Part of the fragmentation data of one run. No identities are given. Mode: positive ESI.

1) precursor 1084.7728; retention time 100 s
major (>15%)	518.3193	544.3356	1084.7659
minor (<15%)	459.2458

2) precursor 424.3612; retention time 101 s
major (>15%)	133.0858	239.1489	407.3359	424.3588
minor (<15%)	89.0612	155.0118	177.1116	407.2525

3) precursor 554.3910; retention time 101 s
major (>15%)	496.3392	554.3896
minor (<15%)	184.0726	478.3295

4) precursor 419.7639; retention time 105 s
major (>15%)	184.0742	295.1964	319.1938	343.1926	419.7665
minor (<15%)	57.0737	71.0893	85.1009	86.0940	104.1087	112.9920	118.9263	136.9281	162.9464	163.9545	192.9576	208.0121	236.9767	240.0985	252.1066	252.9847	266.7914	268.1494	293.1805	296.0630	313.0099	313.0221	325.0364	325.0615	359.1755	379.2090	401.3494	403.1391

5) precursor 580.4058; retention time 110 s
major (>15%)	184.0738	522.3544	580.4048
minor (<15%)	504.3445

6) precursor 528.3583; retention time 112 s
major (>15%)	469.2904	528.3622
minor (<15%)	104.1081	161.0197	327.2035	328.2048	329.2063	339.2915	345.3001	353.1283	425.2646	487.2011	487.3068	493.3725	511.3223	511.4093

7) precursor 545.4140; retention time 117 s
major (>15%)	486.2665	545.4164
minor (<15%)	104.1076	146.9821	340.2935	485.2613	509.2921	527.4080

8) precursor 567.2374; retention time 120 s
major (>15%)	567.2403
minor (<15%)	59.0641	96.0929	279.2267	319.1818	319.2047	391.3663	421.3276	447.2816	480.3599	495.4189	507.2919	507.3224	507.3539	510.3499	514.4266	526.2244	526.2335	531.4412	532.3354	532.4384	549.4575	550.4636

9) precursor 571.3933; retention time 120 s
major (>15%)	133.0854	177.1099	371.2273	372.2304	512.2793	554.4326
minor (<15%)	59.0637	89.0604	90.0644	134.0907	178.1128	221.1370	222.1443	283.1693	327.2062	328.2001	354.2170	455.1310	511.1969	511.2153	511.2778	513.3510	540.3201	540.8284	569.6287

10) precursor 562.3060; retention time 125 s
major (>15%)	74.0988	562.3059
minor (<15%)	145.0960	244.9943	263.1241	377.0871	411.1823	433.1530	441.2176	451.1423	452.1652	473.2399	489.2096	500.2410	502.2713	521.2734	527.4122	531.2666	531.2793	532.3394	545.2906	545.4142	545.4566

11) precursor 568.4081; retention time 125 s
major (>15%)	510.3549	568.4064
minor (<15%)	184.0721	492.3454

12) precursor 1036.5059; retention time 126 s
major (>15%)	531.2728	548.2999	1036.5079
minor (<15%)	119.0856	397.2001	411.1782

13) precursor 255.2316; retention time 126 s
major (>15%)	55.0590	57.0723	83.0877	111.0781	121.1031	135.1224	139.1121	181.1554	219.2092	237.1934	237.2256
minor (<15%)	67.0591	69.0695	71.0899	84.0822	127.0860	129.0854	135.1128	163.1466	167.1414	171.0756	171.1227	185.1437	195.2145	213.1212	213.1373	213.1898	238.1301

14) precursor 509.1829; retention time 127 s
major (>15%)	492.2237	509.1837
minor (<15%)	104.1084	105.1111	147.1161	159.0806	184.0705	223.0505	241.0609	271.1995	279.1184	283.1701	284.1761	297.1245	321.0293	322.0385	323.0373	324.0338	335.1731	377.8912	378.0915	379.0920	380.1003	397.0558	435.1563	436.1600	453.1212

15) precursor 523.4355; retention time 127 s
major (>15%)	104.1087	184.0728	185.0769	463.3110	469.3937	487.4199	505.3468	505.4202	523.4332
minor (<15%)	59.0648	105.1118	124.9993	279.2392	340.2893	347.2911	359.2966	389.3272	419.3267	446.2730	450.1444	470.4039	487.3194	505.3282	506.4282

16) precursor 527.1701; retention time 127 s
major (>15%)	510.1872	527.1732
minor (<15%)	223.0483	336.1777	398.0650	453.1236	454.1254	471.1061

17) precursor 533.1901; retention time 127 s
major (>15%)	231.1734	382.1826	474.2650	533.1905
minor (<15%)	104.1075	119.0855	161.0966	175.1113	328.2948	473.2618

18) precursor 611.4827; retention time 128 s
major (>15%)	295.1939	551.4315	576.4685	594.4777
minor (<15%)	279.2299	280.2342	313.2101	355.2142	510.3548	551.3456	558.4547

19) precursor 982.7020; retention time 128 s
major (>15%)	452.3716	532.3355	982.6999
minor (<15%)	473.2603	533.3310	534.3430

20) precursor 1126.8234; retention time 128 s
major (>15%)	532.3363
minor (<15%)	473.2694	617.4761	618.4816

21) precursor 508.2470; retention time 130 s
major (>15%)	104.1078	184.0729	322.0298	378.0938	379.0941	435.1631	491.2169	508.2533
minor (<15%)	86.0993	147.0207	148.0214	283.1679	284.1696	321.0256	323.0338	340.2376	377.0896	434.1601	473.3600

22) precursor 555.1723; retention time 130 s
major (>15%)	404.1652	555.1731

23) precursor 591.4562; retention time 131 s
major (>15%)	591.4565
minor (<15%)	59.0638	60.0650	119.0876	289.1464	311.2158	339.2486	474.2723	520.4221	531.3328	532.2789	533.2722	533.3449	555.4269	556.4379	559.3920	573.4581	574.4544	589.4235

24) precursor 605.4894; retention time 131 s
major (>15%)	74.0981	532.2706	605.4883
minor (<15%)	59.0630	75.1002	118.1190	119.0859	133.0923	171.1025	184.0751	343.2505	349.1923	349.2055	441.2963	457.3377	473.3629	484.3376	485.2988	514.3389	514.3571	545.3101	545.3496	545.4089	547.3587	567.3910	569.3780	570.3568	570.3955	573.4097	587.3778	587.4206	587.4630	588.3896	588.4019	588.4212	588.4479

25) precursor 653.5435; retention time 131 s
major (>15%)	295.1947	296.1973	552.4370	653.5405
minor (<15%)	59.0635	123.0901	333.2045	355.2144	551.4337	593.3112	593.4036	593.4616	612.4641	617.4149	617.4534	633.4399

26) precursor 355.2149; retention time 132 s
major (>15%)	295.1937
minor (<15%)	313.2050	355.2146

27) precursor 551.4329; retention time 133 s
major (>15%)	295.1944	382.1835	383.1857	534.1945	551.4346
minor (<15%)	119.0850	161.0940	231.1736	232.1763	534.2878

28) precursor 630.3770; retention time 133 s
major (>15%)	531.2708	630.3742
minor (<15%)	83.0855	100.1126	119.0840	133.0681	133.0871	217.1231	222.1360	235.1442	263.1208	279.2315	297.2456	307.1205	373.1733	397.2001	411.1896	415.2545	416.2563	417.2534	517.0182	532.3503	577.4912	589.3738	589.3956	589.4125	595.4830	612.4763	613.3778	613.4941

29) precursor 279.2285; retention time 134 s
major (>15%)	98.9757	149.0231	158.9947	201.0446	279.2304
minor (<15%)	77.0383	121.0301	159.0337	173.0518	196.1080	205.0863	219.0151	219.0565	219.0919

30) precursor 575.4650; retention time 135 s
major (>15%)	543.3975	557.4521	575.4661
minor (<15%)	59.0661	163.1449	184.0731	185.0746	277.2147	283.1623	289.2456	305.2383	323.2787	389.3377	411.1592	411.1751	413.3360	441.3689	453.1913	455.1689	471.3321	488.2283	492.3520	493.3390	515.2991	515.3406	517.3125	517.3815	531.2572	539.3737	539.4507	557.3864	557.4014	558.2914

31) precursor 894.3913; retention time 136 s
major (>15%)	638.1508	894.3963
minor (<15%)	498.1660	594.1600	617.4620	656.1583	876.2850

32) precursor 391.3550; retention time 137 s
major (>15%)	149.0233	391.3539
minor (<15%)	59.0644	71.0887	113.1307	167.0309	261.1419	265.2086	279.1569

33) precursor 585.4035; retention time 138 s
major (>15%)	133.0858	177.1122	371.2271	372.2317	568.4509	585.3983
minor (<15%)	89.0608	134.0888	178.1142	221.1360	283.1749	284.1822	327.2006	328.2043	465.3265	498.2769	532.4438	550.4495

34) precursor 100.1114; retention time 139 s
major (>15%)	55.0574	83.0874	100.1148
minor (<15%)	53.0417

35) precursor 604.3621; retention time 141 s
major (>15%)	321.2105	322.2144	487.2775	546.3521
minor (<15%)	74.0992	104.1059	146.9762	339.2222	385.2553	531.2629	568.4142	569.4039	569.4654	587.4482

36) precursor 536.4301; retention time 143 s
major (>15%)	347.2925	501.3898	519.4031
minor (<15%)	104.1043	171.0985	184.0695	205.1569	223.1673	258.2838	313.2973	331.2951	369.2734	383.2868	387.2770	405.2977	419.3128	419.4090	465.3654	465.3845	483.3856	495.3391	518.4435	519.3306	519.3599

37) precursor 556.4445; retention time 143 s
major (>15%)	371.2252	521.4197	556.4413
minor (<15%)	89.0634	104.1088	133.0847	135.0783	177.1114	189.1546	221.1397	223.1647	263.2432	279.2328	281.2462	283.1664	297.2419	309.1945	321.0241	327.1932	327.2099	353.2013	377.0954	389.2193	405.3594	406.0645	471.3510	485.3685	493.4266	497.2975	515.3470	521.3976	539.1890	539.3422	539.4052	539.4250	539.4440

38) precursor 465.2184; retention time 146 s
major (>15%)	220.1230	223.1463	235.1475	237.1634	331.1483
minor (<15%)	59.0611	119.0868	167.0563	205.1017	208.1269	225.0669	225.0735	251.1280	281.0960	293.3001	299.1209	313.1309	361.1842	361.2120	403.2158	405.2107	405.2293	429.3651	430.3360

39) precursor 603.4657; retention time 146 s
major (>15%)	321.2087	603.4623
minor (<15%)	567.3885

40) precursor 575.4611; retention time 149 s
major (>15%)	543.3931	557.4595	575.4658
minor (<15%)	81.0755	145.1018	155.1051	184.0717	267.2111	277.2182	305.2456	323.2717	369.3225	389.3407	403.3611	443.3608	461.3596	487.2829	493.3689	515.3412	521.4255	521.4529	531.2714	539.4561	546.3414	546.3623	558.3859

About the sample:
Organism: Homo sapiens
Study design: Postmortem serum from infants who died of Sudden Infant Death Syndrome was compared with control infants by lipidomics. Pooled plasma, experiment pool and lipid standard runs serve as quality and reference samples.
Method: positive mode
Clinical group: Sudden Infant Death Syndrome
Material: postmortem serum
Data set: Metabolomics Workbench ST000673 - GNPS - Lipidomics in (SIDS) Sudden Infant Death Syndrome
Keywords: Metabolomics Workbench, ST000673, MS analysis
